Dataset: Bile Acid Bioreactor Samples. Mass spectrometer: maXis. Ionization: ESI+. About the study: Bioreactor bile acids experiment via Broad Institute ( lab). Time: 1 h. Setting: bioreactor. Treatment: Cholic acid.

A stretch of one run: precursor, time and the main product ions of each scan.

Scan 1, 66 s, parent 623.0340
strong (>30%): 540.0061 623.0316 477.9889 558.0176
medium (5-30%): 475.9941 393.9700 455.9891 413.9759 331.9540 415.9735 541.0072 351.9601 457.9859 478.9897
weak (<5%): 353.9541 289.9455 291.9388

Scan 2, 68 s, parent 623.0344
strong (>30%): 540.0053 623.0330 477.9906 558.0156
medium (5-30%): 475.9924 393.9710 455.9883 415.9720 541.0112 413.9778 331.9524 289.9418 457.9825 395.9661 478.9870
weak (<5%): 290.9279 353.9554 351.9585 559.0167

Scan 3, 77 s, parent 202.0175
strong (>30%): 118.0650 115.0551 143.0729 130.0642 91.0540 142.0637 117.0581
medium (5-30%): 132.0821 146.0581 116.0600 103.0530 105.0697 128.0478 89.0363 159.0989 155.0627 127.0495 133.0596 116.9804 90.0469 158.0848 102.0447 129.0622

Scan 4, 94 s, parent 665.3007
strong (>30%): 622.0311
medium (5-30%): 217.0834 415.1444 433.1536 312.1563 435.1815 416.1489 259.0949 217.1274 346.1380 403.1586 619.2790 282.1057 392.1563 274.0584 293.1422 173.1257 540.0012 201.1237 299.1646 203.1165 232.1376 445.2187 500.2455 189.0863 286.1481

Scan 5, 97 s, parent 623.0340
strong (>30%): 540.0050 623.0295 477.9879 558.0156
medium (5-30%): 475.9932 393.9711 455.9854 413.9745 415.9719 541.0050 331.9532 351.9589 457.9849
weak (<5%): 125.9908 289.9421 559.0125 353.9543 478.9903

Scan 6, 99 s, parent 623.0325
strong (>30%): 540.0066 623.0327 477.9903 558.0175
medium (5-30%): 393.9707 475.9946 455.9878 415.9728 413.9778 541.0092 331.9544 351.9608 457.9865 289.9414 353.9590 559.0217
weak (<5%): 269.9393 329.9586 478.9833 291.9384

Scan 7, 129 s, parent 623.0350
strong (>30%): 540.0058 623.0310 477.9882 558.0152
medium (5-30%): 475.9930 393.9691 455.9850 413.9760 415.9731 541.0078 331.9534 351.9592 457.9844 353.9573
weak (<5%): 478.9894 333.9481

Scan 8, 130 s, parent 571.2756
strong (>30%): 187.1078 268.0941 227.1036
medium (5-30%): 199.1080 110.0718 286.1029 269.0952 188.1126 340.1800 234.1035 240.0947 245.1271 130.0496 213.1236 185.0579 340.1488 214.1223 428.2181 415.1445 160.0614 217.1385 330.1863 435.7278 175.0597 228.1199 267.1449 215.1338 204.1026

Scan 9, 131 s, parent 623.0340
strong (>30%): 623.0316 540.0043
medium (5-30%): 477.9889 558.0137 393.9697 455.9857 475.9930 413.9752 541.0103 415.9722 331.9541
weak (<5%): 457.9830 289.9420 478.9850 351.9612 269.9359 353.9543 395.9655

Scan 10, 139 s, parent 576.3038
strong (>30%): 314.1733 245.1289 217.1171
medium (5-30%): 266.1269 315.1761 428.2141 331.1608 244.1314 573.3222 213.1233 227.1057 218.1261 332.1616 342.1801 363.1874 199.1081 524.3047 470.2449 203.1032 235.1215 350.2149 230.1180 195.1097 500.2413
weak (<5%): 155.0948 110.0708 316.1773 411.2172

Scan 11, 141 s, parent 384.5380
strong (>30%): 110.0729 266.1254 183.1508 286.1750 155.0946 363.1801 235.1202 217.1190
medium (5-30%): 101.0721 211.1438 249.0978 207.1257 197.1265 296.1597 199.1074 259.1354 315.1556 248.1118 169.1333 84.0472 267.1278 345.1654 181.0972 209.0925 155.1172 364.1866 237.1257 287.1752

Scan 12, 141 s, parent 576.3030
strong (>30%): 314.1719
medium (5-30%): 217.1196 315.1762 266.1263 363.1777 576.3097 110.0716 428.2146
weak (<5%): 245.1293 573.3223

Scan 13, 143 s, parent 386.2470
strong (>30%): 110.0716 266.1253 155.0918 183.1491 235.1180
medium (5-30%): 207.1248 249.0978 84.0443 101.0704 345.1642 111.0751 363.1760 189.1227 181.0962 300.1448 286.1761 267.1254 83.0599 156.0939 221.0995 208.1065 211.1430 248.1150 217.1172 252.1417 166.0610 176.0819 301.1558

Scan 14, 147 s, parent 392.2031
strong (>30%): 245.1140
medium (5-30%): 217.1140 129.1046 183.1476 179.0821 244.0893 147.0781 209.0977 266.1292 195.1078 133.0584 235.1163 261.1379 84.0774 110.0711 227.1154 247.1102 199.1050 226.1173 227.0974 195.0737 180.0769 216.0881 287.1807 311.1918 228.1368 169.1318 372.1276

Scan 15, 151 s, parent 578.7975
strong (>30%): 217.1185 314.1718
medium (5-30%): 218.1216 577.2660 244.1334 578.7932 429.2209 288.1866 315.1760 316.1632 428.2200 245.1193 266.1242 576.2925
weak (<5%): 331.1607 354.1767 199.1088 469.2094 573.3167 296.1642 350.2060 185.1312

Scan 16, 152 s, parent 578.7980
strong (>30%): 217.1195
medium (5-30%): 314.1713 218.1229 245.1285 428.2107 354.1691
weak (<5%): 244.1278 315.1730 576.2863 209.0974 110.0692

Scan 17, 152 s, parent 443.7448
strong (>30%): 217.1162 314.1710 235.1194
medium (5-30%): 110.0714 363.1733 236.1201 229.1501 219.1300 244.1291 391.1673 213.1217 129.1028 247.1082 364.1786 106.0497 195.1108 130.0506 276.1050 226.1157 339.2059 86.0982 112.0823 155.0895 167.1113 197.1288 399.6923 278.1490 279.6962

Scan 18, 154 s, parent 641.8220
strong (>30%): 314.1676
medium (5-30%): 269.1067 217.1190 641.8207 315.1747 573.3168 397.1640 525.3120 363.1798 229.1143 116.0725 201.1189 566.2682 382.1994 471.7437 358.2319 213.1160
weak (<5%): 230.1162 230.1665 496.2718 208.1062 145.0672 312.1892 622.2093 231.0994 270.1138 99.0459 232.0903

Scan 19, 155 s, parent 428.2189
strong (>30%): 217.1175 110.0705 269.1064 183.1488 397.1642 296.1605 363.1801 266.1222 211.1454 101.0710 166.0590 380.1686
medium (5-30%): 241.1069 199.1090 314.1728 104.0512 235.1183 207.1243 252.0790 84.0428 302.1422 218.1208 196.0939 380.6708 391.1685 155.0907 315.1674 244.1269

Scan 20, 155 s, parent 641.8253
strong (>30%): 314.1704
medium (5-30%): 269.1059 315.1718 217.1184 641.8251 397.1631 332.1434 244.1300
weak (<5%): 573.3172 195.1157 270.1061 524.3026

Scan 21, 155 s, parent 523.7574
strong (>30%): 217.1184 314.1711
medium (5-30%): 245.1128 244.1271 133.0600 244.0916 199.1030 201.1227 315.1741 129.0669 129.1000 183.1479 218.1261
weak (<5%): 211.1454 195.1121 487.2151 474.2196

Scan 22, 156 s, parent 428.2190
strong (>30%): 269.1069 217.1175 397.1662 110.0707 266.1263 363.1783 166.0604 183.1513 380.1711 235.1187 101.0696 199.1075
medium (5-30%): 296.1618 241.1139 314.1704 252.0837 196.0907 84.0439 211.1405 270.1104 207.1282 391.1643 104.0521 146.0295 302.1491 252.1475 317.1731 155.1174

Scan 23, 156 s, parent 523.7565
strong (>30%): 217.1175
medium (5-30%): 314.1680 245.1134 201.1221 244.0935 229.1172 244.1274 199.1064 218.1220 133.0614
weak (<5%): 216.1000 443.2143 231.0975 315.1737

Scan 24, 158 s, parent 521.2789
strong (>30%): 217.1178 245.1131
medium (5-30%): 201.1227 229.1173 129.0996 244.1263 218.1229 231.1078 244.0941 199.1077 314.1706 358.1583 133.0583 259.0902 443.2088 216.1000
weak (<5%): 425.2020 300.1580

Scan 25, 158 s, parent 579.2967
strong (>30%): 217.1169 314.1669
medium (5-30%): 315.1725 203.1004 110.0736 201.1232 314.1266 316.1771 576.2824 266.1338 218.1141 330.1733 577.2733 183.1515 209.0906 226.1529 155.0895 102.0546 258.1115 187.1063 332.1299 430.2262 181.0645 261.0836 249.0880 296.1298 333.1647 120.0525

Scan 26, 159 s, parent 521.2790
strong (>30%): 217.1185 245.1123
medium (5-30%): 201.1241 229.1193 129.1026 218.1212 199.1078 443.2166 244.0956 133.0606 314.1711 244.1287 246.1166 102.0550 259.0963
weak (<5%): 358.1578 231.0970 84.0798

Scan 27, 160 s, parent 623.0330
strong (>30%): 540.0016 477.9844 558.0108
medium (5-30%): 393.9663 475.9870 415.9711 455.9798 541.0004 413.9742 353.9505 331.9574 351.9580 437.1872 539.9143
weak (<5%): 185.0859 457.9868 289.9404 371.9603

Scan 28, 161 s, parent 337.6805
strong (>30%): 244.1289 147.0772 233.1287 143.1173 227.1010 136.0751 130.0479 261.1208
medium (5-30%): 245.1330 110.0704 171.1122 198.1254 234.1318 169.0952 169.1365 181.1277 130.0835 268.1680 217.1305 299.2050 158.0908 183.1339 125.0709 141.0979 162.0872 155.1182 240.1336 208.0612

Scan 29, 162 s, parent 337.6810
strong (>30%): 244.1292 147.0763 143.1179 233.1282 227.1030
medium (5-30%): 136.0743 130.0493 245.1332 261.1223 84.0452 171.1179 228.1040 148.0802 110.0731 115.0843
weak (<5%): 199.1079

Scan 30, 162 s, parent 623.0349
strong (>30%): 623.0325 540.0056 477.9899 558.0189
medium (5-30%): 393.9713 475.9928 455.9890 413.9789 331.9535 415.9716 541.0105 351.9596
weak (<5%): 395.9685 457.9832 353.9535

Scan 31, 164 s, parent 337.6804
strong (>30%): 244.1293 147.0762 143.1184 233.1292 130.0504
medium (5-30%): 136.0748 227.1025 261.1236 245.1327 234.1316 144.1209 171.1120

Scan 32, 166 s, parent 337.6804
strong (>30%): 244.1301 147.0766 233.1292 143.1182
medium (5-30%): 227.1026 130.0494 136.0760 245.1324 261.1237 171.1128 234.1308 228.1044 197.1280
weak (<5%): 144.1219 148.0788

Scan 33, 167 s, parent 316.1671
strong (>30%): 272.1343
medium (5-30%): 129.1019 213.0867 183.1227 200.1499 112.0868 273.1382 255.1083 120.0810 222.1210 240.1333 227.1130 195.0774 157.1083 130.0491 229.1534 304.1640 212.1022 141.1034
weak (<5%): 258.1578 84.0428 139.0872 214.0888 230.1133 309.1920

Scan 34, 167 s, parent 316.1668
strong (>30%): 272.1341
medium (5-30%): 200.1495 129.1021 213.0880 273.1371 255.1090 183.1215 240.1319 222.1234 309.1885 195.0738 227.1106 120.0811 112.0876 130.0493 153.0473 84.0811 157.1085
weak (<5%): 212.1045 229.1571 185.0912 115.0869

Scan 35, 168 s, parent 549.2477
strong (>30%): 244.1291 229.1542
medium (5-30%): 211.1443 547.2458 241.0788 369.1416 183.1483 230.1569 310.2129 316.1836 483.1801 355.1255 101.0697 147.0740 195.0777
weak (<5%): 501.1926 484.1709 372.1476

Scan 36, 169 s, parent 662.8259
strong (>30%): 314.1682
medium (5-30%): 346.1234 203.1040 229.1163 217.1142 475.1637 662.8193 315.1739 247.1310 110.0706 244.1285 253.1259 366.2196 230.1129 447.1522 455.2258 455.1985 316.1769 245.0767 560.2484 553.3243 347.1280 252.0704 231.1032 187.0724 545.2468 494.2733 605.3008

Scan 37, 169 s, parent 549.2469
strong (>30%): 244.1291 229.1551
medium (5-30%): 211.1450 369.1418 230.1586 183.1481 147.0762 241.0813 310.2115 343.1983 244.0973 258.1066
weak (<5%): 215.1392 483.1804 493.2669

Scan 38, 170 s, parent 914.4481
strong (>30%): 914.4454 698.3297
medium (5-30%): 699.3390 585.2485 230.1133 344.1830 670.3351 244.1276
weak (<5%): 553.3378 229.1523 585.3265 514.2958 217.1194 355.1678 586.2568 557.2006 386.1651 540.1620 671.3406 579.3074 911.4683 199.1103 356.1693 604.3010 342.1840 868.3546 680.3105 208.1258

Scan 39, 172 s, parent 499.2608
strong (>30%): 217.1218 314.1750 474.2135
medium (5-30%): 346.1509 446.2189 475.2233 363.1812 315.1779 296.1640 110.0716 218.1215 199.1133 266.1241 102.0552 186.1257 195.1127 318.1577 230.1152 199.0673 183.1517 474.2983 155.0900 191.0795 229.1635 187.1063 476.2155 328.6809 347.1548

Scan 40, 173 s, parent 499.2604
strong (>30%): 314.1717 217.1183 474.2101
medium (5-30%): 346.1511 315.1744 475.2108 363.1763 296.1610 218.1208 446.2159 266.1233 328.6778 199.1078
weak (<5%): 86.0963 110.0706

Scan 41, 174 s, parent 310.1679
strong (>30%): 244.1650 217.1332 147.1128
medium (5-30%): 104.0521 120.0805 226.1529 245.1286 129.1016 130.0851 218.1380 245.1645 300.1701 251.1197 84.0812 227.1420 148.1144
weak (<5%): 263.1333

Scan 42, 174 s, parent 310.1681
strong (>30%): 244.1642 147.1135 217.1335
medium (5-30%): 130.0861 120.0798 104.0527 226.1548 129.1013 245.1268 84.0831 245.1688 300.1735 115.0872 218.1349 181.1004 98.0597
weak (<5%): 221.1052

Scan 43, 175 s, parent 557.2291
strong (>30%): 245.1151 173.1299 201.1232
medium (5-30%): 244.1322 246.1170 120.0805 376.1184 230.1132 136.0760 215.1400 211.1447 283.1496 174.1297 213.1234 311.1461 219.0811 203.1006 202.1272 231.1000 229.1181 284.1480 229.1479
weak (<5%): 357.2130 148.0591 102.0565 227.1007 408.1838

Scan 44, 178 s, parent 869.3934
strong (>30%): 522.2198 324.1552 635.3022 671.3279
medium (5-30%): 437.2399 636.3058 670.3439 523.2186 296.1595 348.1755 607.3102 494.2306 608.3163 325.1588 438.2425 672.3264 393.1827 296.1273 851.3827 340.1903 217.0828 428.2142 409.2431 278.1078 869.4030 329.1823 230.1119 551.2767

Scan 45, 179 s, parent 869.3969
strong (>30%): 522.2177 324.1556 635.3025 670.3396
medium (5-30%): 636.3050 437.2391 296.1229 523.2208 671.3318 607.3052 851.3883 393.1772 551.2778 850.3957 852.3930 296.1587 552.2766 438.2381 494.2174 428.2167 227.1012 869.4016 409.2416 653.3182 637.3153 672.3253 340.1873 228.1350

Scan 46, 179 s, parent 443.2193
strong (>30%): 217.1191 110.0712 116.0707 197.1272
medium (5-30%): 215.1397 217.0799 129.1033 266.1636 244.1293 218.1204 130.0476 235.1157 229.1496 102.0574 263.1378 249.1366 245.1301 211.1447 169.1304 243.1346 185.0899 155.0864 212.1084 268.1320 199.1059 320.1584 395.2021 343.1921

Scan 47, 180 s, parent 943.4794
strong (>30%): 730.3582 731.3623 284.1239 397.2067
medium (5-30%): 610.3135 496.2767 625.3179 838.4298 709.3874 230.1139 497.2798 732.3584 497.2378 214.1195 186.1218 597.3185 626.3246 326.2056 611.3247 829.4222 602.2427 712.3428
weak (<5%): 710.3752 582.3297 369.2065 211.1464 217.0810 314.1664

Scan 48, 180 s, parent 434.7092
strong (>30%): 227.1027 324.1560 199.1073 171.0730 195.1125
medium (5-30%): 244.1262 217.0846 296.1642 199.0702 215.1384 129.1017 296.1244 340.1664 278.1160 147.1114 334.1773 226.1166 244.1664 213.1218 216.0953 173.1310 250.1168 126.0578 228.1054 270.1081 341.1798 154.0536 197.1281

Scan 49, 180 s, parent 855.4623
strong (>30%): 642.3454 644.0076 397.2090 855.4623 230.1137 284.1237 625.3141
medium (5-30%): 643.3544 496.2704 610.3170 838.4238 478.2568 710.3796 214.1212 853.3616 234.1055 497.2759 398.2025 626.3291 528.3013 497.2405 839.4237 645.0265 709.3810 245.1123 611.3232 644.3361 369.2101

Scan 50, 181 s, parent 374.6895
strong (>30%): 244.1661 167.0819 185.0932 217.1343
medium (5-30%): 147.1132 233.0952 226.1547 245.1685 245.1278 129.1030 130.0869 104.0532 120.0812
weak (<5%): 168.0841 102.0544 195.0768 186.0965 218.1405

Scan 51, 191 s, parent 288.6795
strong (>30%): 110.0710 223.1537 178.1339
medium (5-30%): 116.0698 251.1493 224.1563 111.0756
weak (<5%): 138.0670 206.1268 93.0449 95.0599
